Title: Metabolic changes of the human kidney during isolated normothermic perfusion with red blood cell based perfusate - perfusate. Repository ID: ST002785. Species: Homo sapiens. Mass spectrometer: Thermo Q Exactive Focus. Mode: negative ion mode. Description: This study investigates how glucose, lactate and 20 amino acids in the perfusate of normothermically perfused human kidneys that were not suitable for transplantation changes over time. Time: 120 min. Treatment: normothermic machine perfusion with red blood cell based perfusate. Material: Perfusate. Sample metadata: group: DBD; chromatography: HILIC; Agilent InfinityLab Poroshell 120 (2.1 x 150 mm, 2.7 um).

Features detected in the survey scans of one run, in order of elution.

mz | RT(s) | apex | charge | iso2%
319.152 | 346 | 4.3e4 | - | -
228.942 | 348 | 3.4e4 | - | -
89.042 | 348 | 3.2e4 | - | -
89.002 | 348 | 1.5e5 | - | -
89.047 | 348 | 1.4e5 | - | -
89.047 | 350 | 1.5e5 | - | -
118.005 | 350 | 4.6e4 | - | -
89.001 | 351 | 1.4e5 | - | -
92.034 | 351 | 4.5e4 | - | -
144.111 | 351 | 3.1e4 | - | -
157.011 | 352 | 9.2e4 | - | -
89.046 | 353 | 1.3e5 | - | -
89.002 | 354 | 1.5e5 | - | -
129.017 | 355 | 9.9e4 | - | -
89.047 | 355 | 1.4e5 | - | -
118.927 | 356 | 4.9e4 | - | -
195.048 | 356 | 3.2e4 | - | -
133.031 | 357 | 1.7e5 | - | -
161.072 | 357 | 4.3e4 | - | -
152.035 | 358 | 3.6e4 | - | -
151.042 | 360 | 5.4e4 | - | -
89.001 | 360 | 1.1e5 | - | -
155.874 | 360 | 5.6e4 | - | -
209.129 | 360 | 3.5e4 | - | -
118.927 | 360 | 5.3e4 | - | -
89.047 | 362 | 1.2e5 | - | -
90.030 | 362 | 3.2e4 | - | -
92.034 | 362 | 4.7e4 | - | -
150.002 | 362 | 2.9e4 | - | -
125.900 | 363 | 3.2e4 | - | -
89.001 | 364 | 6.8e4 | - | -
118.927 | 367 | 4.6e4 | - | -
89.047 | 370 | 1.0e5 | - | -
89.001 | 371 | 9.0e4 | - | -
132.012 | 371 | 1.3e5 | - | -
160.061 | 373 | 6.3e4 | - | -
349.074 | 377 | 1.9e5 | - | -
89.046 | 377 | 9.2e4 | - | -
89.047 | 378 | 7.8e4 | - | -
125.900 | 380 | 3.2e4 | - | -
92.034 | 380 | 4.1e4 | - | -
125.900 | 383 | 2.8e4 | - | -
89.002 | 385 | 7.6e4 | - | -
263.103 | 386 | 1.1e5 | - | -
89.001 | 388 | 6.2e4 | - | -
125.900 | 388 | 2.8e4 | - | -
125.900 | 390 | 2.8e4 | - | -
301.238 | 393 | 3.0e4 | - | -
157.872 | 394 | 3.2e4 | - | -
127.001 | 395 | 1.4e5 | - | -
217.878 | 396 | 3.2e4 | - | -
89.047 | 397 | 5.4e4 | - | -
125.900 | 397 | 3.3e4 | - | -
285.270 | 397 | 3.0e4 | - | -
171.947 | 397 | 7.5e4 | - | -
247.892 | 399 | 3.2e4 | - | -
172.088 | 399 | 1.1e5 | - | -
248.080 | 400 | 4.9e4 | - | -
125.900 | 400 | 3.2e4 | - | -
125.900 | 401 | 2.8e4 | - | -
151.040 | 403 | 4.1e4 | - | -
118.927 | 408 | 5.1e4 | - | -
201.057 | 409 | 5.2e4 | - | -
214.859 | 411 | 6.1e4 | - | -
218.852 | 411 | 4.0e4 | - | -
89.047 | 412 | 4.8e4 | - | -
125.900 | 412 | 3.6e4 | - | -
125.900 | 414 | 2.8e4 | - | -
119.000 | 414 | 2.8e4 | - | -
176.983 | 415 | 3.6e4 | - | -
89.047 | 416 | 4.5e4 | - | -
89.047 | 419 | 3.4e4 | - | -
89.002 | 419 | 4.3e4 | - | -
89.046 | 421 | 3.9e4 | - | -
89.047 | 427 | 3.5e4 | - | -
119.069 | 427 | 2.9e4 | - | -
270.091 | 434 | 4.4e4 | - | -
89.047 | 435 | 2.9e4 | - | -
140.986 | 436 | 9.1e4 | - | -
169.834 | 437 | 1.4e5 | - | -
196.903 | 440 | 5.2e4 | - | -
125.900 | 440 | 2.8e4 | - | -
373.061 | 441 | 5.4e4 | - | -
143.991 | 443 | 4.6e4 | - | -
322.988 | 445 | 4.2e4 | - | -
457.136 | 445 | 4.8e4 | - | -
276.077 | 446 | 1.4e5 | - | -
196.853 | 446 | 3.3e4 | - | -
165.837 | 446 | 1.3e5 | - | -
164.839 | 446 | 5.1e4 | - | -
162.842 | 446 | 4.5e4 | - | -
382.954 | 447 | 1.1e5 | - | -
278.076 | 447 | 5.4e4 | - | -
237.014 | 447 | 2.9e4 | - | -
151.022 | 448 | 4.4e4 | - | -
284.117 | 448 | 2.9e4 | - | -
192.911 | 449 | 6.8e4 | - | -
297.079 | 449 | 4.0e4 | - | -
125.900 | 450 | 2.9e4 | - | -
332.083 | 450 | 1.1e5 | - | -
383.955 | 450 | 3.0e4 | - | -
107.015 | 451 | 4.1e4 | - | -
194.856 | 451 | 2.9e4 | - | -
163.840 | 452 | 1.3e5 | - | -
118.999 | 452 | 3.3e4 | - | -
287.082 | 453 | 3.9e4 | - | -
105.989 | 453 | 3.5e4 | - | -
381.958 | 453 | 3.3e4 | - | -
119.070 | 453 | 3.1e4 | - | -
304.977 | 454 | 9.6e4 | - | -
125.900 | 454 | 3.4e4 | - | -
127.001 | 455 | 2.5e5 | - | -
129.019 | 455 | 3.9e4 | - | -
135.045 | 456 | 4.7e4 | - | -
319.006 | 456 | 8.9e4 | 1 | 39
232.105 | 456 | 3.4e4 | - | -
226.065 | 458 | 4.7e4 | - | -
125.900 | 458 | 3.4e4 | - | -
279.981 | 461 | 2.4e5 | - | -
360.122 | 461 | 8.9e4 | 1 | -
283.029 | 462 | 2.2e5 | 1 | -
463.093 | 462 | 8.0e4 | - | -
261.059 | 462 | 7.5e4 | - | -
346.025 | 462 | 9.6e4 | - | -
282.033 | 462 | 6.3e4 | - | -
280.978 | 463 | 5.4e4 | - | -
192.856 | 463 | 4.9e4 | - | -
125.900 | 464 | 3.0e4 | - | -
205.052 | 464 | 1.0e5 | - | -
280.986 | 464 | 4.8e4 | - | -
547.168 | 465 | 5.3e4 | - | -
114.028 | 465 | 4.1e4 | - | -
276.986 | 465 | 1.2e5 | - | -
105.017 | 465 | 1.0e5 | - | -
223.080 | 465 | 4.1e4 | - | -
268.048 | 465 | 2.9e4 | - | -
296.991 | 466 | 4.4e4 | - | -
153.017 | 466 | 7.3e4 | - | -
374.148 | 466 | 1.2e5 | 1 | -
381.101 | 466 | 4.6e4 | - | -
204.056 | 466 | 3.5e4 | - | -
264.072 | 467 | 2.1e5 | - | -
190.859 | 467 | 7.5e4 | - | -
149.045 | 467 | 1.8e5 | - | -
286.025 | 467 | 1.1e5 | - | -
448.131 | 467 | 3.9e4 | - | -
373.152 | 467 | 3.4e4 | - | -
466.142 | 467 | 3.2e4 | - | -
119.071 | 467 | 2.9e4 | - | -
473.094 | 467 | 2.8e4 | - | -
125.900 | 467 | 2.9e4 | - | -
85.029 | 468 | 8.1e4 | - | -
125.024 | 469 | 5.5e4 | - | -
167.083 | 470 | 4.4e4 | - | -
104.021 | 470 | 5.2e4 | - | -
267.072 | 471 | 4.9e4 | - | -
245.114 | 471 | 3.3e4 | - | -
366.163 | 472 | 7.6e4 | - | -
185.093 | 472 | 7.3e4 | - | -
117.019 | 472 | 6.2e4 | - | -
118.927 | 472 | 5.8e4 | - | -
221.070 | 472 | 2.9e4 | - | -
249.095 | 472 | 2.4e5 | - | -
321.080 | 472 | 1.5e5 | - | -
156.944 | 472 | 5.1e4 | - | -
247.124 | 472 | 4.3e4 | - | -
125.900 | 472 | 3.9e4 | - | -
138.987 | 473 | 3.3e4 | - | -
224.073 | 474 | 1.4e5 | - | -
116.972 | 474 | 5.3e4 | - | -
92.928 | 474 | 3.2e4 | - | -
204.942 | 474 | 2.9e4 | - | -
176.056 | 475 | 6.5e4 | - | -
168.089 | 475 | 2.9e4 | - | -
187.051 | 476 | 3.5e4 | - | -
120.035 | 476 | 1.6e5 | - | -
125.900 | 477 | 4.2e4 | - | -
123.021 | 477 | 3.3e4 | - | -
347.083 | 479 | 6.5e4 | - | -
117.049 | 479 | 2.8e4 | - | -
189.003 | 479 | 2.9e4 | - | -
251.998 | 480 | 6.1e4 | - | -
147.946 | 480 | 4.4e4 | - | -
102.027 | 480 | 3.6e4 | - | -
119.070 | 480 | 3.5e4 | - | -
165.005 | 481 | 2.6e5 | - | -
230.016 | 481 | 2.1e5 | - | -
166.013 | 481 | 1.0e5 | - | -
168.018 | 481 | 7.9e4 | - | -
119.001 | 481 | 3.5e4 | - | -
266.946 | 481 | 1.3e5 | - | -
123.027 | 481 | 4.4e4 | - | -
127.897 | 481 | 3.1e4 | - | -
286.047 | 482 | 3.0e4 | - | -
169.025 | 482 | 5.1e4 | - | -
348.104 | 482 | 3.5e4 | - | -
238.080 | 482 | 3.2e4 | - | -
549.183 | 482 | 2.8e4 | - | -
147.066 | 482 | 1.5e5 | - | -
241.082 | 482 | 1.1e5 | - | -
125.900 | 482 | 5.9e4 | - | -
272.106 | 482 | 3.4e4 | - | -
131.035 | 483 | 1.9e5 | - | -
344.134 | 483 | 9.0e4 | - | -
71.014 | 483 | 2.4e5 | - | -
249.024 | 483 | 3.3e4 | - | -
349.099 | 484 | 1.0e5 | - | -
158.910 | 484 | 3.6e4 | - | -
218.103 | 485 | 6.4e4 | - | -
119.000 | 485 | 3.9e4 | - | -
152.996 | 485 | 1.2e5 | - | -
135.027 | 485 | 3.2e4 | - | -
237.077 | 487 | 2.3e5 | - | -
156.912 | 487 | 6.8e4 | - | -
255.072 | 487 | 4.0e4 | - | -
123.902 | 487 | 1.7e5 | - | -
125.900 | 487 | 6.0e4 | - | -
71.014 | 489 | 2.4e5 | - | -
90.028 | 489 | 2.1e5 | - | -
75.009 | 489 | 2.0e5 | - | -
305.996 | 489 | 4.0e4 | - | -
220.048 | 489 | 1.7e5 | - | -
72.993 | 489 | 3.3e4 | - | -
559.185 | 489 | 3.1e4 | - | -
159.887 | 489 | 2.8e4 | - | -
125.900 | 490 | 6.2e4 | - | -
181.138 | 490 | 5.8e4 | - | -
71.014 | 491 | 2.4e5 | - | -
265.074 | 491 | 3.3e4 | - | -
306.993 | 491 | 1.5e5 | 1 | -
207.068 | 491 | 1.3e5 | - | -
160.061 | 491 | 1.3e5 | - | -
278.092 | 491 | 9.1e4 | - | -
138.860 | 491 | 4.7e4 | - | -
286.047 | 491 | 3.7e4 | - | -
221.049 | 491 | 3.7e4 | - | -
271.103 | 491 | 2.5e5 | - | -
266.088 | 491 | 2.4e5 | 1 | -
361.134 | 491 | 2.1e5 | - | -
323.095 | 491 | 8.6e4 | - | -
119.069 | 491 | 4.1e4 | - | -
375.168 | 491 | 3.8e4 | - | -
335.074 | 491 | 3.1e4 | - | -
207.139 | 491 | 2.9e4 | - | -
257.087 | 492 | 3.6e4 | - | -
124.066 | 492 | 6.8e4 | - | -
125.900 | 492 | 5.2e4 | - | -
116.035 | 493 | 5.8e4 | - | -
292.115 | 493 | 4.5e4 | - | -
362.138 | 493 | 3.1e4 | - | -
399.127 | 493 | 3.0e4 | - | -
376.164 | 494 | 1.2e5 | - | -
326.109 | 494 | 4.4e4 | - | -
263.074 | 494 | 1.3e5 | - | -
270.063 | 494 | 3.3e4 | - | -
178.944 | 494 | 3.1e4 | - | -
147.049 | 495 | 5.7e4 | - | -
229.119 | 495 | 1.6e5 | 1 | -
308.098 | 495 | 5.6e4 | - | -
206.072 | 495 | 4.3e4 | - | -
137.035 | 495 | 7.6e4 | - | -
243.097 | 496 | 5.2e4 | - | -
328.124 | 496 | 1.5e5 | - | -
310.114 | 496 | 1.3e5 | 1 | -
375.058 | 496 | 5.1e4 | - | -
299.007 | 496 | 1.2e5 | - | -
246.071 | 496 | 9.9e4 | - | -
181.008 | 496 | 6.1e4 | - | -
239.030 | 496 | 4.1e4 | - | -
279.002 | 496 | 2.8e4 | - | -
203.053 | 497 | 1.5e5 | - | -
363.150 | 497 | 1.4e5 | - | -
181.005 | 497 | 6.4e4 | - | -
125.900 | 500 | 5.3e4 | - | -
346.150 | 500 | 9.4e4 | 1 | -
468.157 | 500 | 5.4e4 | - | -
310.150 | 500 | 4.9e4 | - | -
432.136 | 500 | 4.3e4 | - | -
475.110 | 500 | 4.4e4 | - | -
153.992 | 501 | 4.5e4 | - | -
125.900 | 502 | 4.4e4 | - | -
119.069 | 502 | 3.8e4 | - | -
172.069 | 502 | 5.1e4 | - | -
71.014 | 503 | 1.5e5 | - | -
141.067 | 504 | 9.8e4 | - | -
215.129 | 504 | 5.3e4 | - | -
367.135 | 504 | 2.3e5 | 1 | -
365.120 | 504 | 1.0e5 | - | -
147.045 | 504 | 4.4e4 | - | -
476.143 | 504 | 3.3e4 | - | -
472.142 | 504 | 3.3e4 | - | -
127.076 | 504 | 7.3e4 | - | -
312.166 | 504 | 4.5e4 | - | -
125.900 | 504 | 4.5e4 | - | -
348.040 | 505 | 4.9e4 | - | -
181.008 | 505 | 4.4e4 | - | -
119.001 | 505 | 3.8e4 | - | -
165.075 | 506 | 2.2e5 | - | -
838.837 | 507 | 9.8e4 | - | -
286.047 | 507 | 3.7e4 | - | -
284.049 | 507 | 1.6e5 | - | -
144.066 | 508 | 4.2e4 | - | -
397.133 | 508 | 3.2e4 | - | -
125.900 | 509 | 5.4e4 | - | -
384.970 | 510 | 4.7e4 | - | -
125.900 | 511 | 4.8e4 | - | -
107.016 | 512 | 3.8e4 | - | -
305.100 | 513 | 2.8e4 | - | -
173.045 | 514 | 5.1e4 | - | -
346.992 | 514 | 3.1e4 | - | -
140.986 | 515 | 8.3e4 | - | -
125.900 | 515 | 4.1e4 | - | -
187.072 | 517 | 1.7e5 | 1 | -
216.853 | 517 | 3.3e4 | - | -
250.068 | 517 | 2.8e4 | - | -
222.947 | 518 | 4.3e4 | - | -
171.077 | 519 | 5.0e4 | - | -
180.956 | 519 | 4.1e4 | - | -
270.034 | 521 | 3.4e4 | - | -
125.900 | 521 | 4.5e4 | - | -
284.982 | 522 | 6.5e4 | - | -
173.056 | 522 | 5.8e4 | - | -
74.033 | 523 | 3.5e4 | - | -
287.081 | 527 | 8.0e4 | - | -
125.900 | 527 | 4.7e4 | - | -
213.004 | 527 | 3.1e4 | - | -
287.081 | 529 | 9.2e4 | - | -
201.113 | 531 | 4.2e4 | - | -
186.017 | 531 | 3.7e4 | - | -
490.168 | 532 | 3.2e4 | - | -
144.045 | 532 | 3.0e4 | - | -
149.047 | 534 | 3.4e4 | - | -
299.070 | 534 | 3.3e4 | - | -
157.872 | 534 | 3.0e4 | - | -
285.085 | 535 | 3.4e4 | - | -
140.986 | 537 | 9.0e4 | - | -
158.061 | 537 | 5.3e4 | - | -
149.046 | 537 | 3.8e4 | - | -
119.069 | 538 | 3.6e4 | - | -
162.077 | 538 | 3.2e4 | - | -
178.072 | 538 | 3.2e4 | - | -
125.900 | 539 | 3.1e4 | - | -
140.986 | 540 | 8.6e4 | - | -
98.967 | 542 | 7.0e4 | - | -
330.122 | 542 | 3.5e4 | - | -
230.047 | 543 | 3.1e4 | - | -
214.047 | 543 | 4.4e4 | - | -
154.965 | 543 | 2.3e5 | - | -
306.130 | 544 | 5.1e4 | - | -
328.106 | 544 | 4.0e4 | - | -
140.986 | 544 | 9.4e4 | - | -
216.853 | 544 | 4.0e4 | - | -
214.022 | 546 | 5.1e4 | - | -
125.900 | 546 | 4.0e4 | - | -
431.140 | 546 | 3.6e4 | - | -
434.115 | 546 | 3.4e4 | - | -
339.093 | 547 | 9.9e4 | - | -
176.983 | 547 | 7.5e4 | - | -
140.986 | 548 | 9.2e4 | - | -
114.020 | 548 | 3.3e4 | - | -
399.114 | 549 | 5.3e4 | - | -
243.135 | 552 | 6.3e4 | - | -
140.986 | 552 | 9.7e4 | - | -
375.069 | 553 | 3.4e4 | - | -
218.103 | 554 | 3.2e4 | - | -
292.115 | 554 | 1.2e5 | 1 | -
125.900 | 554 | 3.3e4 | - | -
306.086 | 555 | 4.4e4 | - | -
402.088 | 557 | 1.1e5 | - | -
209.041 | 559 | 4.1e4 | - | -
140.986 | 561 | 1.0e5 | - | -
119.070 | 562 | 4.0e4 | - | -
140.986 | 564 | 9.2e4 | - | -
186.060 | 564 | 2.8e4 | - | -
283.078 | 567 | 2.8e4 | - | -
163.040 | 567 | 3.1e4 | - | -
140.986 | 568 | 9.9e4 | - | -
202.048 | 569 | 4.7e4 | - | -
262.069 | 569 | 9.2e4 | 1 | -
467.152 | 569 | 8.7e4 | - | -
276.054 | 569 | 4.3e4 | - | -
117.075 | 570 | 8.6e4 | - | -
265.044 | 571 | 6.7e4 | - | -
131.037 | 571 | 6.4e4 | - | -
229.119 | 571 | 2.4e5 | 1 | -
198.074 | 571 | 6.1e4 | - | -
271.004 | 571 | 3.1e4 | - | -
135.030 | 571 | 3.1e4 | - | -
206.010 | 572 | 4.6e4 | - | -
140.986 | 572 | 1.0e5 | - | -
411.093 | 573 | 7.8e4 | - | -
310.008 | 573 | 3.0e4 | - | -
245.043 | 574 | 3.6e4 | - | -
333.087 | 575 | 2.9e4 | - | -
140.986 | 575 | 1.0e5 | - | -
135.029 | 575 | 3.9e4 | - | -
187.097 | 577 | 2.5e5 | 1 | -
332.084 | 577 | 2.3e5 | - | -
140.986 | 577 | 8.7e4 | - | -
119.069 | 577 | 4.3e4 | - | -
